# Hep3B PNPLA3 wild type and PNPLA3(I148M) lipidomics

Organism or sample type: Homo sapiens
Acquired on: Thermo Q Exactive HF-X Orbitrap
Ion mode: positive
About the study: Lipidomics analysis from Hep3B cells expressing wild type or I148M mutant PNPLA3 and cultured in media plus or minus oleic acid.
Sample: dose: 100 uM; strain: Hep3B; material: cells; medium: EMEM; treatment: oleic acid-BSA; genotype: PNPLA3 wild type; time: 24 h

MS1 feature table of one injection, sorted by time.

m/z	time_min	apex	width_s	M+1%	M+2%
780.591	11.75	8.6e5	13	-	-
826.559	11.76	3.2e6	15	-	-
1511.175	11.76	2.8e6	10	-	-
753.989	11.76	1.3e6	10	-	-
1561.188	11.76	1.2e6	7	-	-
1528.199	11.76	7.4e5	5	-	-
842.589	11.76	5.9e5	5	-	-
791.571	11.78	2.9e6	17	-	-
1478.117	11.78	1.1e6	11	75	-
1506.221	11.79	6.1e6	9	102	-
1537.193	11.79	3.3e6	12	94	60
753.443	11.79	8.0e5	9	-	-
765.105	11.79	6.8e5	8	-	-
776.558	11.79	5.5e5	8	-	-
1499.175	11.81	5.2e6	10	80	36
1052.710	11.81	4.1e6	7	58	25
784.670	11.81	1.9e6	13	-	-
860.616	11.81	1.4e6	20	-	-
827.561	11.81	1.4e6	12	-	-
797.651	11.81	1.3e6	21	-	-
1069.737	11.81	9.0e5	5	-	-
672.525	11.81	8.9e5	11	-	-
538.520	11.81	8.2e5	9	-	-
843.585	11.81	7.9e5	11	-	-
1592.165	11.81	7.5e5	9	99	-
1562.196	11.82	9.3e5	8	134	-
753.223	11.82	8.1e5	8	-	-
748.535	11.82	7.4e5	13	-	-
1531.149	11.84	1.8e6	13	71	-
520.509	11.84	1.0e6	7	-	-
753.676	11.85	5.3e6	17	-	-
746.649	11.85	2.3e6	12	-	-
784.650	11.85	2.1e6	10	-	-
214.453	11.85	1.8e6	7	-	-
740.639	11.85	1.2e6	16	-	-
1492.128	11.85	1.2e6	11	77	-
302.793	11.85	8.5e5	18	-	-
570.547	11.87	1.8e6	7	-	-
710.560	11.87	1.8e6	7	-	-
1564.212	11.87	1.2e6	10	-	-
1569.166	11.87	9.6e5	3	-	-
792.065	11.87	5.7e5	6	-	-
1495.141	11.88	1.8e6	19	-	-
1556.165	11.88	1.2e6	12	102	-
1554.143	11.88	1.1e6	17	-	-
852.574	11.88	1.1e6	8	-	-
753.997	11.88	7.9e5	3	-	-
1497.152	11.88	7.2e5	4	-	-
1594.176	11.88	6.0e5	6	-	-
794.592	11.89	4.5e6	8	35	-
1530.149	11.89	1.8e6	15	-	-
1550.118	11.89	1.5e6	11	-	-
750.580	11.89	1.3e6	15	-	-
1488.097	11.89	9.6e5	12	88	88
1574.115	11.89	6.1e5	13	-	-
341.305	11.91	4.1e6	8	23	-
803.579	11.91	2.7e6	9	55	-
777.563	11.91	2.4e6	5	37	-
830.567	11.91	2.3e6	22	49	-
743.605	11.91	1.9e6	10	57	-
765.524	11.91	8.6e5	9	-	-
803.894	11.91	7.1e5	10	-	-
367.320	11.92	5.6e6	8	24	-
601.518	11.92	3.6e6	9	43	-
819.609	11.92	1.8e6	26	-	-
807.637	11.92	1.2e6	10	-	-
556.442	11.92	1.1e6	56	-	-
651.535	11.92	1.1e6	11	-	-
868.588	11.92	7.1e5	5	-	-
825.562	11.92	7.1e5	5	-	-
625.519	11.94	6.3e6	8	50	-
1519.147	11.94	2.3e6	10	89	-
1512.097	11.94	2.2e6	9	87	-
214.456	11.94	1.8e6	15	-	-
1508.068	11.94	1.5e6	7	94	73
1551.119	11.94	1.4e6	12	122	85
819.571	11.94	1.2e6	13	-	-
1578.142	11.94	1.0e6	14	-	-
1524.098	11.94	9.5e5	14	-	-
1525.192	11.94	8.9e5	10	-	-
632.524	11.94	6.0e5	12	-	-
1532.067	11.95	1.8e6	6	99	-
1538.108	11.95	1.6e6	11	89	-
889.580	11.97	6.5e6	7	73	19
911.562	11.97	1.6e6	7	68	-
1655.111	11.97	1.3e6	3	71	88
810.510	11.97	1.2e6	9	-	-
684.202	11.97	1.1e6	11	-	-
832.583	11.98	6.5e6	34	-	-
818.605	11.98	3.2e6	27	-	-
1534.082	11.98	3.1e6	7	66	-
818.568	11.98	2.0e6	13	-	-
930.607	11.98	1.9e6	6	45	-
1521.158	11.98	1.8e6	12	54	-
702.536	11.98	1.4e6	52	-	-
1576.131	11.98	1.3e6	12	104	-
563.503	11.98	1.3e6	11	-	-
654.553	11.98	9.5e5	6	-	-
1558.082	11.98	7.5e5	10	135	-
1579.149	12.00	7.9e5	7	-	-
1511.081	12.00	6.4e5	13	-	-
1514.111	12.01	1.9e6	12	77	-
652.538	12.01	6.9e5	11	-	-
629.505	12.01	5.8e5	16	-	-
627.534	12.02	6.7e6	9	51	-
822.601	12.02	6.0e6	22	-	-
833.586	12.02	3.7e6	33	-	-
792.590	12.04	6.9e6	18	49	-
790.535	12.04	3.7e6	10	51	-
1540.127	12.04	1.7e6	10	76	-
1498.085	12.04	1.1e6	8	-	-
824.607	12.04	1.0e6	18	-	-
672.525	12.04	9.0e5	31	-	-
752.521	12.04	9.0e5	8	-	-
848.555	12.04	8.6e5	32	-	-
704.630	12.04	5.8e5	21	-	-
719.650	12.04	5.7e5	5	-	-
589.519	12.05	2.6e6	8	35	-
214.453	12.05	1.2e6	13	-	-
850.559	12.05	1.1e6	10	-	-
1528.125	12.05	5.9e5	12	-	-
804.551	12.05	5.7e5	17	-	-
583.510	12.07	6.0e5	8	-	-
784.536	12.07	5.6e5	7	-	-
716.558	12.08	5.3e6	21	47	-
692.559	12.08	4.4e6	19	49	-
688.521	12.08	9.3e5	26	-	-
695.645	12.08	6.9e5	8	-	-
823.604	12.10	3.3e6	19	-	-
713.655	12.10	2.9e6	10	-	-
1306.065	12.10	1.2e6	8	79	-
668.617	12.10	1.0e6	31	40	-
1522.083	12.10	1.0e6	9	78	-
282.279	12.10	9.8e5	10	-	-
1332.080	12.10	9.3e5	9	91	-
685.204	12.10	7.7e5	18	-	-
1370.094	12.10	6.7e5	9	100	-
1344.081	12.10	6.4e5	7	-	-
754.586	12.10	6.2e5	9	-	-
264.268	12.11	5.1e6	7	18	-
582.557	12.11	3.8e6	8	44	-
576.475	12.11	3.3e6	8	36	-
1076.032	12.11	2.1e6	5	70	33
776.517	12.11	1.5e6	3	-	-
1313.107	12.11	1.0e6	8	58	-
724.605	12.11	1.0e6	24	-	-
1500.094	12.11	8.6e5	10	-	-
1082.040	12.11	7.3e5	6	-	-
1292.049	12.11	7.2e5	5	89	-
639.534	12.11	6.6e5	8	-	-
1508.066	12.11	6.6e5	3	129	-
502.498	12.13	4.2e6	8	32	-
613.519	12.13	4.1e6	8	38	-
512.416	12.13	9.2e5	21	-	-
1635.524	12.13	7.3e5	4	136	-
1113.986	12.13	6.2e5	5	-	-
659.513	12.13	5.7e5	26	-	-
890.656	12.14	1.1e6	5	67	-
718.646	12.14	1.1e6	22	-	-
772.519	12.14	1.0e6	17	-	-
778.551	12.14	6.6e5	11	-	-
864.575	12.14	6.4e5	8	67	-
526.519	12.14	5.9e5	5	-	-
665.655	12.15	1.9e6	37	-	-
526.431	12.15	1.7e6	57	-	-
1124.977	12.15	1.3e6	10	80	-
1078.725	12.15	7.7e5	8	69	-
848.619	12.15	7.6e5	30	-	-
628.499	12.17	1.1e6	23	-	-
699.604	12.17	9.9e5	25	-	-
693.687	12.17	9.8e5	8	46	-
565.519	12.17	7.6e5	10	-	-
776.545	12.18	4.0e6	11	50	-
311.258	12.18	5.5e5	9	-	-
918.607	12.20	2.2e6	5	61	-
570.457	12.20	1.9e6	31	40	-
837.547	12.20	1.6e6	13	-	-
658.510	12.20	1.5e6	59	-	-
641.550	12.20	1.5e6	5	47	-
658.541	12.20	1.3e6	6	58	-
666.602	12.20	8.0e5	23	-	-
663.495	12.20	8.0e5	7	61	-
901.578	12.20	6.6e5	5	-	-
839.562	12.21	3.4e6	11	48	-
657.593	12.21	1.2e6	25	60	-
719.609	12.21	9.7e5	11	54	-
582.509	12.21	7.8e5	12	-	-
700.606	12.21	5.4e5	20	-	-
836.543	12.24	3.0e6	16	-	-
702.651	12.24	1.4e6	25	-	-
452.394	12.24	5.7e5	17	-	-
681.650	12.26	5.4e6	27	48	14
745.656	12.26	2.0e6	15	-	-
591.534	12.26	2.0e6	15	39	18
614.484	12.26	2.0e6	37	40	-
683.608	12.26	1.7e6	25	54	-
274.274	12.26	1.6e6	24	-	-
714.659	12.26	1.6e6	11	-	-
665.598	12.26	1.4e6	34	-	-
707.605	12.26	1.3e6	20	44	-
742.574	12.26	1.1e6	17	-	-
844.584	12.27	2.1e6	6	51	-
723.602	12.27	2.0e6	21	-	-
667.613	12.27	1.9e6	26	-	-
886.632	12.27	1.6e6	11	57	17
482.405	12.27	1.3e6	30	27	-
584.473	12.27	1.2e6	36	-	-
496.421	12.27	8.5e5	26	-	-
833.653	12.27	7.2e5	11	47	-
608.525	12.27	6.7e5	9	-	-
561.449	12.27	6.5e5	7	-	-
527.435	12.27	6.2e5	31	-	-
846.626	12.29	5.4e5	4	-	-
227.070	12.30	1.1e6	22	-	-
666.659	12.30	1.1e6	23	24	-
821.584	12.30	8.0e5	11	-	-
468.389	12.30	7.1e5	18	-	-
613.480	12.30	6.6e5	10	-	-
703.625	12.32	2.2e6	25	-	-
729.661	12.32	1.4e6	16	-	-
540.447	12.32	1.1e6	51	-	-
587.464	12.32	9.3e5	13	-	-
438.379	12.32	6.7e5	38	-	-
707.490	12.32	6.2e5	14	-	-
577.519	12.36	3.3e6	11	42	-
800.607	12.36	2.5e6	13	-	-
810.689	12.36	6.3e5	7	-	-
637.479	12.36	5.5e5	4	-	-
586.517	12.38	2.0e6	5	41	-
882.598	12.38	1.8e6	4	56	-
858.597	12.39	4.1e6	5	47	-
856.582	12.39	3.9e6	4	45	-
603.534	12.39	2.2e6	9	61	-
632.525	12.39	9.9e5	5	-	-
246.101	12.40	7.5e5	20	-	-
546.524	12.42	4.7e6	8	-	-
932.623	12.42	4.1e6	5	57	-
564.535	12.42	3.8e6	7	36	-
655.566	12.42	3.7e6	4	-	-
757.619	12.42	3.4e6	5	35	-
1568.163	12.42	2.0e6	4	-	-
773.528	12.42	1.2e6	4	-	-
601.520	12.42	1.0e6	4	-	-
915.594	12.42	8.9e5	4	-	-
795.570	12.43	6.4e6	18	-	-
728.783	12.43	5.1e6	6	-	-
740.424	12.43	4.4e6	7	-	-
1570.175	12.43	2.7e6	5	95	-
729.775	12.43	2.2e6	5	-	-
1465.169	12.43	2.2e6	5	-	-
741.439	12.43	2.1e6	5	-	-
1516.128	12.43	2.0e6	4	-	-
1502.117	12.43	1.9e6	3	-	-
1518.141	12.43	1.9e6	6	147	-
718.538	12.43	1.2e6	8	-	-
1506.140	12.45	3.1e6	4	-	-
1594.179	12.45	1.8e6	4	-	-
1596.193	12.46	2.7e6	7	-	-
1492.193	12.46	1.7e6	4	-	-
755.477	12.49	5.8e6	10	-	-
767.774	12.49	5.6e6	10	-	-
760.973	12.49	4.9e6	10	-	-
760.457	12.49	4.4e6	11	74	-
906.606	12.49	4.1e6	6	75	-
1542.143	12.49	2.8e6	7	-	-
1887.946	12.49	2.0e6	5	-	-
760.735	12.51	3.1e6	7	-	-
765.601	12.51	2.4e6	13	-	-
1544.156	12.51	2.0e6	13	-	-
756.469	12.51	1.6e6	9	-	-
768.787	12.51	1.6e6	7	-	-
1532.154	12.52	4.0e6	8	-	-
1151.866	12.52	3.1e6	8	-	-
1900.453	12.54	3.8e6	4	74	-
1900.955	12.54	2.7e6	7	74	-
771.575	12.54	2.7e6	7	106	-
761.983	12.54	2.0e6	9	-	-
761.207	12.54	1.8e6	14	-	-
844.538	12.54	1.2e6	10	-	-
1528.130	12.55	2.7e6	9	87	-
652.538	12.57	2.4e6	6	-	-
760.713	12.58	5.3e6	13	-	-
214.456	12.58	5.1e6	16	-	-
651.535	12.58	2.8e6	8	-	-
761.968	12.58	2.6e6	9	-	-
754.526	12.58	2.4e6	5	-	-
1914.467	12.59	2.1e6	4	-	-
1164.872	12.59	1.4e6	6	-	-
1578.146	12.61	6.8e6	11	78	-
1544.659	12.61	1.7e6	9	112	-
692.523	12.62	5.0e6	7	33	-
214.452	12.62	4.7e6	15	-	-
760.733	12.62	3.3e6	4	-	-
1581.160	12.64	2.1e6	12	-	-
1568.158	12.64	1.9e6	7	-	-
1557.669	12.64	1.7e6	11	-	-
302.792	12.67	2.4e6	28	-	-
1177.379	12.67	1.9e6	6	-	-
840.574	12.68	4.9e6	10	45	-
1558.171	12.68	2.3e6	12	-	-
631.566	12.68	1.8e6	5	-	-
785.086	12.68	1.6e6	8	-	-
787.002	12.69	3.2e6	8	91	-
908.623	12.69	2.0e6	5	-	-
793.095	12.71	7.1e6	10	-	-
780.185	12.71	6.7e6	14	49	-
786.490	12.71	5.7e6	16	52	-
758.626	12.71	4.3e6	13	32	-
786.735	12.71	3.8e6	14	-	-
794.109	12.71	3.3e6	16	-	-
786.178	12.71	3.2e6	6	-	-
824.556	12.71	1.5e6	18	-	-
1651.173	12.71	1.5e6	4	-	-
865.579	12.74	2.7e6	7	-	-
814.560	12.74	2.5e6	11	74	-
882.607	12.75	8.1e6	7	44	-
1436.070	12.75	5.1e6	6	86	-
740.520	12.75	2.6e6	8	-	-
1571.179	12.75	2.5e6	13	-	-
787.737	12.75	1.5e6	5	-	-
339.289	12.75	1.1e6	12	-	-
787.016	12.77	2.9e6	8	-	-
786.444	12.77	2.4e6	6	-	-
750.540	12.77	1.4e6	4	-	-
1526.114	12.80	1.3e6	10	-	-
1596.193	12.81	2.8e6	17	95	66
751.544	12.81	1.3e6	9	-	-
1889.916	12.82	1.6e6	5	-	-
764.543	12.84	3.0e6	10	67	-
1510.085	12.84	2.5e6	5	53	-
302.793	12.84	1.4e6	10	-	-
963.906	12.85	4.5e6	7	-	-
786.760	12.85	1.5e6	6	-	-
750.525	12.87	2.6e6	7	-	-
738.654	12.87	2.3e6	10	-	-
1881.399	12.87	2.2e6	4	54	-
1881.901	12.87	1.7e6	4	-	-
739.644	12.87	1.4e6	6	-	-
1582.169	12.90	1.6e6	6	-	-
867.593	12.90	1.1e6	7	-	-
1580.164	12.91	3.7e6	15	-	-
1000.901	12.94	2.2e6	19	56	-
1930.398	12.94	1.4e6	5	-	-
1502.115	12.94	1.4e6	11	-	-
1534.096	12.94	1.3e6	9	140	-
579.535	12.96	3.0e6	9	56	-
1578.148	12.96	2.8e6	10	-	-
768.685	12.96	1.9e6	5	-	-
1005.856	12.96	1.8e6	8	90	-
1941.892	12.96	8.6e5	5	-	-
1562.116	12.97	6.8e6	10	93	47
1908.881	12.97	1.0e6	6	141	-
964.908	12.98	4.0e6	9	-	-
1932.381	12.98	2.4e6	5	-	-
1930.891	12.98	1.5e6	5	119	-
1929.398	12.98	1.5e6	5	117	-
1503.118	12.98	1.4e6	7	-	-
1919.875	12.98	1.4e6	5	183	-
811.649	12.98	1.2e6	11	-	-
341.305	12.98	1.0e6	10	-	-
1916.389	12.98	9.3e5	5	160	-
1558.095	13.00	7.4e6	8	106	52
762.366	13.00	5.9e6	7	-	-
774.815	13.00	5.7e6	5	-	-
775.833	13.00	2.9e6	6	-	-
763.358	13.00	2.8e6	5	-	-
1579.150	13.00	2.6e6	9	-	-
806.506	13.00	1.6e6	9	-	-
1536.605	13.00	1.4e6	5	-	-
302.789	13.00	9.2e5	13	-	-
820.583	13.01	7.3e6	8	51	13
768.164	13.01	1.8e6	8	149	-
786.199	13.01	1.0e6	17	-	-
631.566	13.03	2.4e6	9	50	-
1545.114	13.03	1.5e6	9	-	-
965.912	13.03	1.4e6	10	-	-
1588.132	13.03	1.2e6	7	74	-
852.507	13.03	1.1e6	9	-	-
735.629	13.03	9.7e5	15	-	-
1486.084	13.04	2.2e6	12	91	-
1584.114	13.04	1.7e6	8	71	-
578.522	13.04	1.2e6	7	-	-
721.548	13.04	9.1e5	7	-	-
1551.126	13.04	8.3e5	10	-	-
1565.128	13.06	1.6e6	12	-	-
1576.136	13.06	1.1e6	12	124	-
1478.114	13.06	7.3e5	16	-	-
792.568	13.07	5.6e6	17	21	-
653.550	13.07	3.4e6	8	57	-
1581.167	13.07	2.7e6	17	-	-
866.590	13.07	2.7e6	11	-	-
760.504	13.07	2.5e6	25	44	-
540.535	13.07	1.5e6	6	-	-
813.548	13.07	1.2e6	21	-	-
534.524	13.07	9.8e5	11	-	-
767.770	13.07	7.0e5	13	-	-
777.565	13.08	2.9e6	9	-	-
667.529	13.08	1.3e6	7	-	-
537.535	13.08	1.3e6	51	-	-
703.575	13.08	1.1e6	53	-	-
